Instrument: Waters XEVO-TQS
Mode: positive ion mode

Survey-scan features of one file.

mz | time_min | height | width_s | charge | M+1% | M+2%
686.115 | 9.28 | 8.5e7 | 19 | - | - | -
685.283 | 9.28 | 8.4e7 | 20 | - | - | -
685.603 | 9.28 | 8.4e7 | 19 | - | - | -
685.731 | 9.28 | 8.4e7 | 18 | - | - | -
685.475 | 9.28 | 8.3e7 | 21 | - | - | -
686.051 | 9.28 | 8.1e7 | 85 | - | - | -
686.179 | 9.28 | 7.5e7 | 21 | - | - | -
686.307 | 9.28 | 6.7e7 | 18 | - | - | -
686.883 | 9.28 | 4.2e7 | 20 | - | - | -
686.819 | 9.28 | 4.2e7 | 20 | - | - | -
687.203 | 9.28 | 3.2e7 | 21 | - | - | -
341.861 | 9.28 | 3.1e7 | 55 | - | - | -
341.413 | 9.28 | 2.5e7 | 30 | - | - | -
339.685 | 9.28 | 2.4e7 | 37 | - | - | -
687.523 | 9.28 | 2.1e7 | 10 | - | - | -
339.557 | 9.28 | 2.1e7 | 30 | - | - | -
687.971 | 9.28 | 2.1e7 | 6 | - | - | -
687.907 | 9.28 | 1.9e7 | 6 | - | - | -
688.099 | 9.28 | 1.8e7 | 6 | - | - | -
758.123 | 9.30 | 1.3e8 | 29 | - | - | -
758.059 | 9.30 | 1.3e8 | 30 | - | - | -
757.995 | 9.30 | 1.3e8 | 31 | - | - | -
757.931 | 9.30 | 1.3e8 | 31 | - | - | -
757.803 | 9.30 | 1.3e8 | 31 | - | - | -
757.739 | 9.30 | 1.3e8 | 30 | - | - | -
757.675 | 9.30 | 1.3e8 | 26 | - | - | -
757.611 | 9.30 | 1.3e8 | 25 | - | - | -
757.867 | 9.30 | 1.3e8 | 33 | - | - | -
685.795 | 9.30 | 8.7e7 | 21 | - | - | -
687.011 | 9.30 | 4.0e7 | 21 | - | - | -
687.139 | 9.30 | 3.6e7 | 18 | - | - | -
341.925 | 9.30 | 3.3e7 | 40 | - | - | -
683.298 | 9.30 | 2.9e7 | 14 | - | - | -
341.605 | 9.30 | 2.7e7 | 50 | - | - | -
687.459 | 9.30 | 2.6e7 | 12 | - | - | -
687.395 | 9.30 | 2.6e7 | 14 | - | - | -
339.749 | 9.30 | 2.4e7 | 34 | - | - | -
339.813 | 9.30 | 2.4e7 | 30 | - | - | -
341.349 | 9.30 | 2.3e7 | 189 | - | - | -
339.877 | 9.30 | 2.3e7 | 33 | - | - | -
687.587 | 9.30 | 2.2e7 | 8 | - | - | -
758.763 | 9.31 | 1.3e8 | 23 | - | - | -
758.699 | 9.31 | 1.3e8 | 22 | - | - | -
758.315 | 9.31 | 1.3e8 | 23 | - | - | -
758.187 | 9.31 | 1.3e8 | 26 | - | - | -
341.669 | 9.31 | 3.3e7 | 42 | - | - | -
687.267 | 9.31 | 3.2e7 | 19 | - | - | -
341.989 | 9.31 | 2.7e7 | 56 | - | - | -
339.941 | 9.31 | 2.2e7 | 175 | - | - | -
342.117 | 9.31 | 2.0e7 | 37 | - | - | -
340.069 | 9.31 | 1.8e7 | 146 | - | - | -
759.083 | 9.33 | 1.3e8 | 21 | - | - | -
759.019 | 9.33 | 1.3e8 | 22 | - | - | -
758.955 | 9.33 | 1.3e8 | 22 | - | - | -
758.891 | 9.33 | 1.3e8 | 22 | - | - | -
758.827 | 9.33 | 1.3e8 | 22 | - | - | -
758.635 | 9.33 | 1.3e8 | 22 | - | - | -
758.571 | 9.33 | 1.3e8 | 22 | - | - | -
758.507 | 9.33 | 1.3e8 | 23 | - | - | -
758.443 | 9.33 | 1.3e8 | 22 | - | - | -
758.379 | 9.33 | 1.3e8 | 23 | - | - | -
758.251 | 9.33 | 1.3e8 | 24 | - | - | -
757.547 | 9.33 | 1.3e8 | 23 | - | - | -
757.483 | 9.33 | 1.3e8 | 21 | - | - | -
339.621 | 9.33 | 2.1e7 | 170 | - | - | -
267.474 | 9.33 | 1.9e7 | 99 | - | - | -
759.403 | 9.35 | 1.3e8 | 19 | - | - | -
759.339 | 9.35 | 1.3e8 | 19 | - | - | -
759.211 | 9.35 | 1.3e8 | 19 | - | - | -
759.147 | 9.35 | 1.3e8 | 19 | - | - | -
760.043 | 9.35 | 1.3e8 | 19 | - | - | -
759.979 | 9.35 | 1.3e8 | 19 | - | - | -
759.915 | 9.35 | 1.3e8 | 19 | - | - | -
759.851 | 9.35 | 1.3e8 | 19 | - | - | -
759.787 | 9.35 | 1.3e8 | 19 | - | - | -
759.595 | 9.35 | 1.3e8 | 18 | - | - | -
760.619 | 9.35 | 8.9e7 | 16 | - | - | -
761.067 | 9.35 | 8.4e7 | 16 | - | - | -
761.387 | 9.35 | 6.3e7 | 16 | - | - | -
761.963 | 9.35 | 4.6e7 | 16 | - | - | -
799.087 | 9.35 | 4.4e7 | 14 | - | - | -
762.091 | 9.35 | 4.2e7 | 15 | - | - | -
799.215 | 9.35 | 3.7e7 | 16 | - | - | -
798.575 | 9.35 | 3.4e7 | 17 | - | - | -
799.471 | 9.35 | 3.3e7 | 17 | - | - | -
799.407 | 9.35 | 3.1e7 | 17 | - | - | -
799.535 | 9.35 | 2.9e7 | 14 | - | - | -
757.227 | 9.35 | 2.7e7 | 7 | - | - | -
762.539 | 9.35 | 2.1e7 | 7 | - | - | -
430.521 | 9.35 | 1.7e7 | 12 | - | - | -
759.467 | 9.37 | 1.3e8 | 19 | - | - | -
759.723 | 9.37 | 1.3e8 | 19 | - | - | -
759.531 | 9.37 | 1.3e8 | 19 | - | - | -
757.419 | 9.37 | 1.3e8 | 17 | - | - | -
760.235 | 9.37 | 1.3e8 | 16 | - | - | -
760.299 | 9.37 | 1.3e8 | 16 | - | - | -
757.355 | 9.37 | 1.1e8 | 15 | - | - | -
760.683 | 9.37 | 9.0e7 | 15 | - | - | -
761.259 | 9.37 | 6.9e7 | 16 | - | - | -
757.291 | 9.37 | 6.6e7 | 14 | - | - | -
761.515 | 9.37 | 4.9e7 | 16 | - | - | -
761.835 | 9.37 | 4.7e7 | 15 | - | - | -
762.027 | 9.37 | 4.5e7 | 15 | - | - | -
798.959 | 9.37 | 4.3e7 | 14 | - | - | -
762.155 | 9.37 | 3.9e7 | 16 | - | - | -
798.703 | 9.37 | 3.6e7 | 16 | - | - | -
799.023 | 9.37 | 3.6e7 | 18 | - | - | -
799.151 | 9.37 | 3.6e7 | 17 | - | - | -
762.219 | 9.37 | 3.4e7 | 16 | - | - | -
799.343 | 9.37 | 3.3e7 | 15 | - | - | -
799.727 | 9.37 | 3.2e7 | 15 | - | - | -
762.283 | 9.37 | 3.2e7 | 18 | - | - | -
800.047 | 9.37 | 3.1e7 | 13 | - | - | -
762.347 | 9.37 | 3.0e7 | 17 | - | - | -
800.495 | 9.37 | 2.6e7 | 10 | - | - | -
800.751 | 9.37 | 2.4e7 | 11 | - | - | -
800.559 | 9.37 | 2.4e7 | 12 | - | - | -
801.007 | 9.37 | 2.4e7 | 10 | - | - | -
798.383 | 9.37 | 2.2e7 | 12 | - | - | -
759.275 | 9.38 | 1.3e8 | 19 | - | - | -
760.107 | 9.38 | 1.3e8 | 17 | - | - | -
759.659 | 9.38 | 1.3e8 | 20 | - | - | -
760.171 | 9.38 | 1.3e8 | 17 | - | - | -
760.363 | 9.38 | 1.2e8 | 16 | - | - | -
760.427 | 9.38 | 1.1e8 | 16 | - | - | -
760.491 | 9.38 | 1.1e8 | 14 | - | - | -
760.555 | 9.38 | 9.7e7 | 16 | - | - | -
760.875 | 9.38 | 9.4e7 | 15 | - | - | -
761.003 | 9.38 | 9.3e7 | 15 | - | - | -
760.939 | 9.38 | 9.1e7 | 16 | - | - | -
760.811 | 9.38 | 8.8e7 | 16 | - | - | -
760.747 | 9.38 | 8.5e7 | 16 | - | - | -
761.131 | 9.38 | 8.1e7 | 15 | - | - | -
761.195 | 9.38 | 7.4e7 | 16 | - | - | -
761.323 | 9.38 | 6.7e7 | 15 | - | - | -
761.451 | 9.38 | 5.5e7 | 15 | - | - | -
761.643 | 9.38 | 4.8e7 | 16 | - | - | -
761.899 | 9.38 | 4.8e7 | 16 | - | - | -
761.771 | 9.38 | 4.6e7 | 16 | - | - | -
761.579 | 9.38 | 4.6e7 | 16 | - | - | -
761.707 | 9.38 | 4.4e7 | 16 | - | - | -
798.895 | 9.38 | 4.4e7 | 15 | - | - | -
798.767 | 9.38 | 4.1e7 | 18 | - | - | -
798.831 | 9.38 | 3.8e7 | 17 | - | - | -
798.639 | 9.38 | 3.6e7 | 16 | - | - | -
799.599 | 9.38 | 3.4e7 | 16 | - | - | -
799.791 | 9.38 | 3.4e7 | 15 | - | - | -
799.279 | 9.38 | 3.4e7 | 14 | - | - | -
798.511 | 9.38 | 3.3e7 | 20 | - | - | -
799.855 | 9.38 | 3.3e7 | 15 | - | - | -
762.411 | 9.38 | 3.0e7 | 12 | - | - | -
799.983 | 9.38 | 2.8e7 | 13 | - | - | -
798.447 | 9.38 | 2.8e7 | 17 | - | - | -
801.071 | 9.38 | 2.8e7 | 10 | - | - | -
800.367 | 9.38 | 2.8e7 | 8 | - | - | -
800.111 | 9.38 | 2.7e7 | 11 | - | - | -
800.175 | 9.38 | 2.7e7 | 12 | - | - | -
800.815 | 9.38 | 2.6e7 | 10 | - | - | -
800.879 | 9.38 | 2.6e7 | 8 | - | - | -
800.431 | 9.38 | 2.5e7 | 8 | - | - | -
801.135 | 9.38 | 2.5e7 | 8 | - | - | -
800.687 | 9.38 | 2.5e7 | 11 | - | - | -
800.303 | 9.38 | 2.5e7 | 10 | - | - | -
516.234 | 9.38 | 2.5e7 | 20 | - | - | -
800.623 | 9.38 | 2.5e7 | 10 | - | - | -
516.426 | 9.38 | 2.5e7 | 14 | - | - | -
516.554 | 9.38 | 2.3e7 | 20 | - | - | -
516.618 | 9.38 | 2.2e7 | 12 | - | - | -
516.298 | 9.38 | 2.2e7 | 25 | - | - | -
801.263 | 9.38 | 2.2e7 | 5 | - | - | -
799.663 | 9.40 | 3.1e7 | 13 | - | - | -
799.919 | 9.40 | 2.8e7 | 14 | - | - | -
800.239 | 9.40 | 2.5e7 | 12 | - | - | -
762.475 | 9.40 | 2.5e7 | 10 | - | - | -
800.943 | 9.40 | 2.4e7 | 12 | - | - | -
762.667 | 9.40 | 2.1e7 | 6 | - | - | -
270.226 | 9.42 | 2.1e7 | 4 | - | - | -
832.050 | 9.47 | 1.3e8 | 18 | - | - | -
831.986 | 9.47 | 1.3e8 | 19 | - | - | -
831.922 | 9.47 | 1.3e8 | 19 | - | - | -
831.858 | 9.47 | 1.3e8 | 18 | - | - | -
831.794 | 9.47 | 1.3e8 | 18 | - | - | -
831.730 | 9.47 | 1.3e8 | 17 | - | - | -
833.074 | 9.47 | 1.3e8 | 15 | - | - | -
836.082 | 9.47 | 3.6e7 | 14 | - | - | -
836.338 | 9.47 | 2.4e7 | 12 | - | - | -
836.466 | 9.47 | 2.1e7 | 6 | - | - | -
358.441 | 9.47 | 1.8e7 | 24 | - | - | -
358.569 | 9.47 | 1.7e7 | 20 | - | - | -
832.178 | 9.49 | 1.3e8 | 17 | - | - | -
832.114 | 9.49 | 1.3e8 | 18 | - | - | -
831.538 | 9.49 | 1.3e8 | 16 | - | - | -
832.434 | 9.49 | 1.3e8 | 16 | - | - | -
832.818 | 9.49 | 1.3e8 | 16 | - | - | -
832.242 | 9.49 | 1.3e8 | 17 | - | - | -
832.370 | 9.49 | 1.3e8 | 16 | - | - | -
832.690 | 9.49 | 1.3e8 | 17 | - | - | -
832.498 | 9.49 | 1.3e8 | 17 | - | - | -
833.010 | 9.49 | 1.3e8 | 17 | - | - | -
832.626 | 9.49 | 1.3e8 | 16 | - | - | -
832.562 | 9.49 | 1.3e8 | 16 | - | - | -
832.754 | 9.49 | 1.3e8 | 17 | - | - | -
833.778 | 9.49 | 1.3e8 | 15 | - | - | -
833.458 | 9.49 | 1.3e8 | 15 | - | - | -
833.394 | 9.49 | 1.3e8 | 15 | - | - | -
833.842 | 9.49 | 1.3e8 | 15 | - | - | -
833.266 | 9.49 | 1.2e8 | 15 | - | - | -
833.650 | 9.49 | 1.2e8 | 15 | - | - | -
833.586 | 9.49 | 1.2e8 | 15 | - | - | -
833.970 | 9.49 | 1.2e8 | 15 | - | - | -
834.034 | 9.49 | 1.2e8 | 16 | - | - | -
834.162 | 9.49 | 1.1e8 | 15 | - | - | -
834.418 | 9.49 | 8.8e7 | 15 | - | - | -
834.674 | 9.49 | 7.1e7 | 15 | - | - | -
834.802 | 9.49 | 7.1e7 | 15 | - | - | -
834.866 | 9.49 | 6.7e7 | 16 | - | - | -
835.122 | 9.49 | 6.5e7 | 15 | - | - | -
835.058 | 9.49 | 6.1e7 | 16 | - | - | -
831.282 | 9.49 | 4.6e7 | 14 | - | - | -
835.570 | 9.49 | 4.2e7 | 16 | - | - | -
835.442 | 9.49 | 4.1e7 | 16 | - | - | -
835.762 | 9.49 | 3.7e7 | 14 | - | - | -
835.634 | 9.49 | 3.6e7 | 14 | - | - | -
835.954 | 9.49 | 3.5e7 | 14 | - | - | -
836.274 | 9.49 | 2.8e7 | 15 | - | - | -
831.218 | 9.49 | 2.5e7 | 10 | - | - | -
836.402 | 9.49 | 2.3e7 | 8 | - | - | -
836.530 | 9.49 | 1.9e7 | 6 | - | - | -
542.606 | 9.49 | 1.9e7 | 23 | - | - | -
831.666 | 9.51 | 1.3e8 | 18 | - | - | -
831.602 | 9.51 | 1.3e8 | 17 | - | - | -
832.882 | 9.51 | 1.3e8 | 17 | - | - | -
832.306 | 9.51 | 1.3e8 | 17 | - | - | -
832.946 | 9.51 | 1.3e8 | 16 | - | - | -
831.474 | 9.51 | 1.3e8 | 15 | - | - | -
833.906 | 9.51 | 1.3e8 | 15 | - | - | -
833.714 | 9.51 | 1.3e8 | 15 | - | - | -
833.138 | 9.51 | 1.3e8 | 15 | - | - | -
833.330 | 9.51 | 1.3e8 | 15 | - | - | -
833.202 | 9.51 | 1.3e8 | 15 | - | - | -
833.522 | 9.51 | 1.2e8 | 15 | - | - | -
834.098 | 9.51 | 1.1e8 | 16 | - | - | -
831.410 | 9.51 | 1.1e8 | 15 | - | - | -
834.226 | 9.51 | 1.0e8 | 15 | - | - | -
834.290 | 9.51 | 9.7e7 | 15 | - | - | -
834.354 | 9.51 | 9.1e7 | 15 | - | - | -
834.482 | 9.51 | 8.2e7 | 15 | - | - | -
831.346 | 9.51 | 7.8e7 | 14 | - | - | -
834.546 | 9.51 | 7.6e7 | 15 | - | - | -
834.930 | 9.51 | 7.3e7 | 15 | - | - | -
834.610 | 9.51 | 7.0e7 | 15 | - | - | -
834.738 | 9.51 | 6.7e7 | 15 | - | - | -
834.994 | 9.51 | 6.6e7 | 15 | - | - | -
835.186 | 9.51 | 6.1e7 | 16 | - | - | -
835.250 | 9.51 | 5.6e7 | 16 | - | - | -
835.314 | 9.51 | 5.2e7 | 16 | - | - | -
835.378 | 9.51 | 4.9e7 | 15 | - | - | -
835.506 | 9.51 | 4.0e7 | 16 | - | - | -
835.826 | 9.51 | 3.8e7 | 15 | - | - | -
835.698 | 9.51 | 3.8e7 | 15 | - | - | -
835.890 | 9.51 | 3.7e7 | 14 | - | - | -
836.018 | 9.51 | 3.5e7 | 14 | - | - | -
836.210 | 9.51 | 2.9e7 | 14 | - | - | -
836.146 | 9.52 | 3.0e7 | 14 | - | - | -
358.761 | 9.54 | 1.6e7 | 16 | - | - | -
542.542 | 9.58 | 1.9e7 | 35 | - | - | -
571.091 | 9.60 | 1.7e7 | 20 | - | - | -
570.003 | 9.61 | 3.0e7 | 44 | - | - | -
570.771 | 9.61 | 2.8e7 | 52 | - | - | -
571.219 | 9.61 | 2.1e7 | 21 | - | - | -
570.899 | 9.61 | 2.1e7 | 24 | - | - | -
570.451 | 9.63 | 4.1e7 | 31 | - | - | -
571.283 | 9.63 | 2.0e7 | 26 | - | - | -
358.890 | 9.63 | 1.8e7 | 20 | - | - | -
570.259 | 9.65 | 3.9e7 | 31 | - | - | -
569.939 | 9.65 | 2.9e7 | 38 | - | - | -
570.835 | 9.65 | 2.3e7 | 34 | - | - | -
571.539 | 9.65 | 2.2e7 | 24 | - | - | -
571.603 | 9.65 | 1.8e7 | 19 | - | - | -
570.195 | 9.67 | 4.1e7 | 33 | - | - | -
570.707 | 9.67 | 3.1e7 | 53 | - | - | -
570.963 | 9.67 | 2.0e7 | 24 | - | - | -
571.411 | 9.67 | 2.0e7 | 23 | - | - | -
570.131 | 9.68 | 3.6e7 | 31 | - | - | -
571.475 | 9.68 | 2.1e7 | 23 | - | - | -
178.934 | 9.68 | 1.7e7 | 7 | - | - | -
570.643 | 9.70 | 3.6e7 | 30 | - | - | -
569.875 | 9.70 | 2.1e7 | 21 | - | - | -
571.155 | 9.70 | 1.8e7 | 21 | - | - | -
571.027 | 9.72 | 1.9e7 | 25 | - | - | -
571.347 | 9.74 | 2.1e7 | 21 | - | - | -
571.667 | 9.74 | 1.7e7 | 14 | - | - | -
687.267 | 9.91 | 2.0e7 | 111 | - | - | -
687.459 | 9.98 | 1.6e7 | 16 | - | - | -
687.331 | 10.05 | 1.7e7 | 39 | - | - | -
835.442 | 10.09 | 1.7e7 | 5 | - | - | -
687.395 | 10.14 | 1.8e7 | 38 | - | - | -
796.463 | 10.16 | 1.9e7 | 20 | - | - | -
848.500 | 10.18 | 2.9e7 | 22 | - | - | -
848.243 | 10.18 | 2.7e7 | 25 | - | - | -
848.435 | 10.18 | 2.5e7 | 26 | - | - | -
848.563 | 10.18 | 2.5e7 | 22 | - | - | -
848.627 | 10.18 | 2.5e7 | 23 | - | - | -
848.371 | 10.18 | 2.5e7 | 23 | - | - | -
848.308 | 10.18 | 2.4e7 | 25 | - | - | -
848.051 | 10.18 | 2.3e7 | 14 | - | - | -
849.460 | 10.18 | 2.3e7 | 16 | - | - | -
848.179 | 10.18 | 2.3e7 | 23 | - | - | -
848.115 | 10.18 | 2.2e7 | 19 | - | - | -
849.524 | 10.18 | 2.1e7 | 7 | - | - | -
848.756 | 10.18 | 2.1e7 | 17 | - | - | -
848.692 | 10.18 | 2.0e7 | 16 | - | - | -
848.948 | 10.18 | 1.9e7 | 8 | - | - | -
796.207 | 10.20 | 1.8e7 | 19 | - | - | -
796.271 | 10.20 | 1.8e7 | 15 | - | - | -
613.145 | 10.21 | 2.0e7 | 135 | - | - | -
541.966 | 10.21 | 1.8e7 | 51 | - | - | -
796.591 | 10.23 | 1.8e7 | 12 | - | - | -
683.298 | 10.23 | 1.8e7 | 37 | - | - | -
796.399 | 10.25 | 2.0e7 | 19 | - | - | -
796.527 | 10.25 | 1.9e7 | 17 | - | - | -
796.335 | 10.25 | 1.9e7 | 21 | - | - | -
796.079 | 10.25 | 1.6e7 | 13 | - | - | -
796.143 | 10.28 | 1.9e7 | 16 | - | - | -
810.288 | 10.34 | 1.8e7 | 12 | - | - | -
683.298 | 10.39 | 1.8e7 | 15 | - | - | -
268.242 | 10.39 | 1.7e7 | 10 | - | - | -
537.485 | 10.42 | 1.9e7 | 105 | - | - | -
268.050 | 10.42 | 1.7e7 | 20 | - | - | -
810.544 | 10.42 | 1.7e7 | 13 | - | - | -
836.274 | 10.42 | 1.6e7 | 14 | - | - | -
611.353 | 10.44 | 4.3e7 | 171 | - | - | -
460.095 | 10.50 | 1.7e7 | 13 | - | - | -
612.505 | 10.51 | 2.5e7 | 201 | - | - | -
542.606 | 10.53 | 1.8e7 | 79 | - | - | -
613.209 | 10.55 | 2.0e7 | 113 | - | - | -
388.656 | 10.55 | 1.9e7 | 10 | - | - | -
402.291 | 10.55 | 1.6e7 | 25 | - | - | -
610.649 | 10.57 | 5.2e7 | 179 | - | - | -
612.761 | 10.57 | 2.1e7 | 170 | - | - | -
835.122 | 10.57 | 1.6e7 | 8 | - | - | -
610.457 | 10.58 | 5.7e7 | 178 | - | - | -
611.097 | 10.58 | 5.2e7 | 183 | - | - | -
610.329 | 10.60 | 6.6e7 | 174 | - | - | -
610.969 | 10.60 | 5.4e7 | 175 | - | - | -
610.713 | 10.60 | 5.3e7 | 184 | - | - | -
612.569 | 10.60 | 2.1e7 | 148 | - | - | -
536.205 | 10.62 | 4.4e7 | 155 | - | - | -
612.633 | 10.62 | 2.0e7 | 150 | - | - | -
537.934 | 10.62 | 2.0e7 | 114 | - | - | -
537.869 | 10.62 | 2.0e7 | 113 | - | - | -
538.061 | 10.62 | 1.9e7 | 113 | - | - | -
268.114 | 10.62 | 1.7e7 | 24 | - | - | -
687.331 | 10.62 | 1.6e7 | 20 | - | - | -
761.195 | 10.64 | 1.7e7 | 17 | - | - | -
387.760 | 10.67 | 1.7e7 | 20 | - | - | -
516.682 | 10.67 | 1.6e7 | 6 | - | - | -
536.653 | 10.69 | 2.5e7 | 175 | - | - | -
402.163 | 10.69 | 1.7e7 | 34 | - | - | -
831.346 | 10.72 | 1.7e7 | 36 | - | - | -
610.073 | 10.76 | 9.1e7 | 177 | - | - | -
460.543 | 10.76 | 1.6e7 | 11 | - | - | -
834.994 | 10.76 | 1.6e7 | 22 | - | - | -
761.131 | 10.78 | 1.6e7 | 6 | - | - | -
535.757 | 10.79 | 4.4e7 | 174 | - | - | -
460.223 | 10.79 | 1.7e7 | 25 | - | - | -
609.369 | 10.81 | 3.6e7 | 159 | - | - | -
609.305 | 10.81 | 2.0e7 | 10 | - | - | -
326.433 | 10.81 | 1.7e7 | 11 | - | - | -
536.717 | 10.83 | 2.5e7 | 170 | - | - | -
612.825 | 10.83 | 2.0e7 | 171 | - | - | -
611.033 | 10.85 | 5.7e7 | 170 | - | - | -
536.141 | 10.88 | 4.6e7 | 151 | - | - | -
535.629 | 10.88 | 4.0e7 | 173 | - | - | -
537.037 | 10.88 | 2.7e7 | 145 | - | - | -
536.909 | 10.88 | 2.6e7 | 164 | - | - | -
537.165 | 10.88 | 2.4e7 | 168 | - | - | -
537.421 | 10.88 | 2.0e7 | 122 | - | - | -
612.889 | 10.90 | 2.2e7 | 174 | - | - | -
613.017 | 10.90 | 2.1e7 | 162 | - | - | -
613.081 | 10.90 | 2.1e7 | 159 | - | - | -
538.190 | 10.90 | 1.9e7 | 30 | - | - | -
402.355 | 10.90 | 1.7e7 | 26 | - | - | -
834.610 | 10.90 | 1.6e7 | 41 | - | - | -
610.009 | 10.92 | 9.0e7 | 182 | - | - | -
609.625 | 10.92 | 7.7e7 | 185 | - | - | -
610.777 | 10.92 | 5.7e7 | 171 | - | - | -
267.986 | 10.92 | 1.6e7 | 13 | - | - | -
610.137 | 10.94 | 8.6e7 | 178 | - | - | -
609.433 | 10.94 | 4.7e7 | 180 | - | - | -
536.269 | 10.94 | 3.8e7 | 163 | - | - | -
536.461 | 10.94 | 2.9e7 | 149 | - | - | -
536.397 | 10.94 | 2.9e7 | 158 | - | - | -
535.885 | 10.95 | 4.5e7 | 166 | - | - | -
535.693 | 10.95 | 4.1e7 | 163 | - | - | -
537.101 | 10.95 | 2.6e7 | 159 | - | - | -
536.781 | 10.95 | 2.6e7 | 149 | - | - | -
536.525 | 10.95 | 2.6e7 | 153 | - | - | -
537.229 | 10.95 | 2.5e7 | 157 | - | - | -
537.357 | 10.95 | 2.0e7 | 128 | - | - | -
